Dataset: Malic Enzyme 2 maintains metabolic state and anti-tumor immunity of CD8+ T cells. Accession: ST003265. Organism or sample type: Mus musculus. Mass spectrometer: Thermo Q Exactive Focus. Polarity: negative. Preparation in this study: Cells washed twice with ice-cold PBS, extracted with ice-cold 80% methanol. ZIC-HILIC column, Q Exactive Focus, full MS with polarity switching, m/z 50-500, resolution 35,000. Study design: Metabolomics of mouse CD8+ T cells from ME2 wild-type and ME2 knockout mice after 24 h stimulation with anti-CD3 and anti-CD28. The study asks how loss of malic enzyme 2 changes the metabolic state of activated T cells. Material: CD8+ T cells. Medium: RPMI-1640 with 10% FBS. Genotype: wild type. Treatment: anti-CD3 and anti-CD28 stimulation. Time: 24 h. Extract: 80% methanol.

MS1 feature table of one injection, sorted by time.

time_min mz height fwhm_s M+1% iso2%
12.06 182.075 3.9e5 25 - -
12.06 179.038 1.5e5 34 - -
12.08 161.046 1.4e6 6 - -
12.08 106.041 8.3e5 3 - -
12.08 116.072 6.0e5 16 - -
12.09 305.045 1.5e6 30 - -
12.09 114.056 1.5e6 4 - -
12.09 127.001 1.2e6 5 - -
12.09 201.038 2.0e5 33 - -
12.09 241.012 1.6e5 5 - -
12.09 219.046 1.5e5 29 - -
12.11 149.046 3.4e5 31 - -
12.11 369.122 1.9e5 38 - -
12.11 146.961 1.3e5 6 - -
12.12 279.922 2.0e5 14 - -
12.14 217.030 1.5e6 40 8 -
12.14 83.014 1.5e5 30 - -
12.15 119.035 2.0e6 14 - -
12.15 161.046 1.4e6 18 - -
12.15 180.088 8.8e5 8 - -
12.15 120.067 7.3e5 9 7 -
12.15 306.049 1.9e5 14 - -
12.15 70.030 1.3e5 8 - -
12.18 85.030 9.7e5 24 6 -
12.18 211.002 2.5e5 6 - -
12.18 308.116 1.8e5 8 - -
12.18 279.926 1.3e5 22 - -
12.20 242.052 1.3e6 43 9 -
12.20 127.001 1.2e6 16 - -
12.20 73.030 1.1e6 22 - -
12.20 143.035 8.5e5 25 - -
12.20 153.017 4.4e5 14 - -
12.20 87.045 1.5e5 15 - -
12.20 162.049 1.3e5 27 - -
12.21 101.025 2.1e6 16 5 -
12.21 119.017 1.6e6 6 - -
12.21 239.078 9.7e5 32 - -
12.21 359.120 8.7e5 26 19 -
12.21 131.035 4.4e5 31 - -
12.21 216.036 3.4e5 36 24 -
12.21 95.014 2.8e5 34 - -
12.21 366.110 2.6e5 20 - -
12.23 367.106 9.9e5 24 15 -
12.23 106.041 9.6e5 5 - -
12.23 225.062 3.7e5 33 - -
12.24 114.936 1.5e6 11 - -
12.24 112.986 8.3e5 40 - -
12.24 261.060 2.4e5 24 - -
12.26 321.081 2.1e5 26 - -
12.28 121.030 8.2e5 5 - -
12.28 294.120 3.6e5 10 14 -
12.28 381.102 1.4e5 18 - -
12.29 196.059 7.0e5 13 7 -
12.31 106.041 1.8e6 3 - -
12.31 109.041 2.3e5 10 - -
12.31 272.046 1.7e5 13 - -
12.32 121.030 9.8e5 10 - -
12.32 182.044 1.4e5 12 - -
12.32 146.961 1.4e5 11 - -
12.34 114.936 1.4e6 10 - -
12.35 117.020 2.1e6 7 - -
12.37 176.984 3.6e5 12 - -
12.40 127.001 9.8e5 8 - -
12.40 298.103 1.5e5 6 - -
12.41 216.099 1.0e6 9 9 -
12.41 145.062 3.6e5 7 - -
12.41 179.059 1.3e5 6 - -
12.43 179.038 1.9e5 17 - -
12.44 114.936 1.3e6 17 - -
12.46 106.041 1.3e6 6 - -
12.46 121.030 1.1e6 9 10 -
12.46 165.020 7.5e5 7 10 -
12.46 91.030 1.8e5 6 - -
12.46 132.057 1.4e5 7 - -
12.49 115.004 3.5e5 25 - -
12.49 304.061 2.0e5 10 - -
12.54 127.001 8.5e5 5 - -
12.54 176.984 5.3e5 14 - -
12.54 294.904 2.6e5 41 - -
12.57 245.044 1.4e6 7 6 -
12.57 106.041 1.1e6 8 - -
12.57 310.936 1.9e5 40 - -
12.62 172.958 6.1e5 29 - -
12.62 309.040 5.0e5 11 13 -
12.62 119.947 3.0e5 46 - -
12.62 116.973 2.8e5 51 - -
12.62 92.928 2.7e5 6 - -
12.62 94.925 2.2e5 6 - -
12.62 116.929 1.7e5 13 - -
12.62 180.926 1.6e5 13 - -
12.62 286.891 1.5e5 33 - -
12.62 246.898 1.4e5 31 - -
12.64 268.925 1.9e5 43 - -
12.66 127.001 8.7e5 6 - -
12.66 228.932 6.5e5 41 - -
12.66 400.869 2.3e5 34 - -
12.66 376.908 1.5e5 27 - -
12.66 295.152 1.3e5 7 - -
12.69 117.020 2.1e6 11 - -
12.69 146.966 1.5e6 17 - -
12.69 334.897 3.0e5 36 - -
12.69 134.973 2.0e5 62 - -
12.69 286.974 1.4e5 47 - -
12.71 73.030 9.4e5 16 6 -
12.71 246.982 4.1e5 103 - -
12.71 162.960 3.9e5 50 - -
12.73 202.027 3.0e5 29 - -
12.73 394.852 1.5e5 36 29 -
12.76 76.970 8.6e5 71 - -
12.76 127.001 8.4e5 8 - -
12.76 188.940 2.7e5 41 - -
12.76 194.906 2.4e5 82 - -
12.76 143.992 1.9e5 46 - -
12.76 222.915 1.7e5 44 - -
12.76 206.950 1.4e5 50 - -
12.78 204.971 5.6e5 53 - -
12.78 270.943 3.2e5 44 - -
12.78 116.929 3.0e5 74 - -
12.80 146.966 1.5e6 7 - -
12.80 73.030 9.3e5 13 - -
12.80 171.139 8.5e5 10 - -
12.80 172.958 6.7e5 66 - -
12.80 328.880 1.9e5 39 - -
12.80 96.978 1.7e5 31 - -
12.80 134.895 1.5e5 65 - -
12.83 112.986 6.1e5 13 - -
12.83 201.021 3.0e5 93 - -
12.83 154.948 2.6e5 90 - -
12.85 106.041 8.4e5 7 - -
12.85 196.995 4.5e5 91 - -
12.88 244.906 1.4e5 39 - -
12.90 99.007 5.7e5 6 - -
12.90 304.919 1.3e5 36 - -
12.92 146.966 1.3e6 9 - -
12.92 127.002 8.7e5 27 - -
12.95 119.017 2.0e6 51 - -
12.95 101.025 8.0e5 8 - -
12.95 121.030 7.9e5 30 - -
12.95 130.051 7.5e5 23 - -
12.95 280.957 1.8e5 49 - -
12.95 159.010 1.7e5 48 - -
12.97 145.015 7.7e5 10 - -
12.99 262.908 1.6e5 46 - -
13.04 130.051 9.9e5 6 - -
13.04 168.028 8.9e5 7 - -
13.04 176.984 5.4e5 19 - -
13.04 181.010 2.3e5 63 - -
13.09 115.004 1.2e6 6 7 -
13.09 73.030 7.8e5 14 - -
13.09 112.986 5.8e5 17 - -
13.11 174.993 1.7e6 17 - -
13.11 71.014 7.7e5 7 - -
13.11 95.980 2.2e5 96 - -
13.13 168.028 1.4e6 32 - -
13.13 76.970 8.0e5 52 - -
13.13 273.993 2.8e5 37 - -
13.13 313.985 1.9e5 27 - -
13.16 130.051 1.3e6 7 - -
13.16 121.030 8.3e5 19 - -
13.16 250.031 6.1e5 44 - -
13.16 106.041 5.8e5 13 - -
13.16 167.998 2.8e5 13 - -
13.16 208.021 2.4e5 33 - -
13.16 379.957 1.6e5 22 - -
13.16 290.024 1.5e5 28 - -
13.16 253.006 1.3e5 33 - -
13.18 128.036 7.8e5 10 - -
13.18 109.041 1.3e5 13 - -
13.23 132.030 1.2e6 5 - -
13.23 372.023 2.2e5 32 - -
13.23 173.003 1.6e5 8 - -
13.23 302.046 1.6e5 15 - -
13.25 114.936 1.4e6 7 - -
13.27 127.001 8.1e5 8 - -
13.27 141.016 3.3e5 12 - -
13.27 74.025 3.0e5 35 - -
13.29 73.030 2.1e6 8 3 -
13.29 99.009 3.9e5 10 - -
13.29 324.051 1.4e5 12 - -
13.32 130.051 2.1e6 10 - -
13.32 114.936 1.3e6 9 - -
13.32 344.033 1.3e5 29 - -
13.34 88.041 9.7e5 16 - -
13.34 108.013 7.1e5 8 - -
13.34 329.063 3.3e5 29 - -
13.34 519.077 1.9e5 28 - -
13.36 106.041 1.1e6 5 - -
13.36 121.030 8.1e5 6 - -
13.36 133.014 6.1e5 13 - -
13.36 203.023 4.3e5 24 - -
13.36 231.024 2.6e5 32 - -
13.36 359.046 2.5e5 35 - -
13.38 179.038 1.8e5 16 - -
13.40 145.062 6.9e5 41 - -
13.40 272.089 5.0e5 34 - -
13.40 308.081 1.7e5 31 - -
13.40 330.055 1.3e5 30 - -
13.42 350.041 5.9e5 36 11 -
13.44 216.999 3.9e5 9 - -
13.44 307.075 1.6e5 30 - -
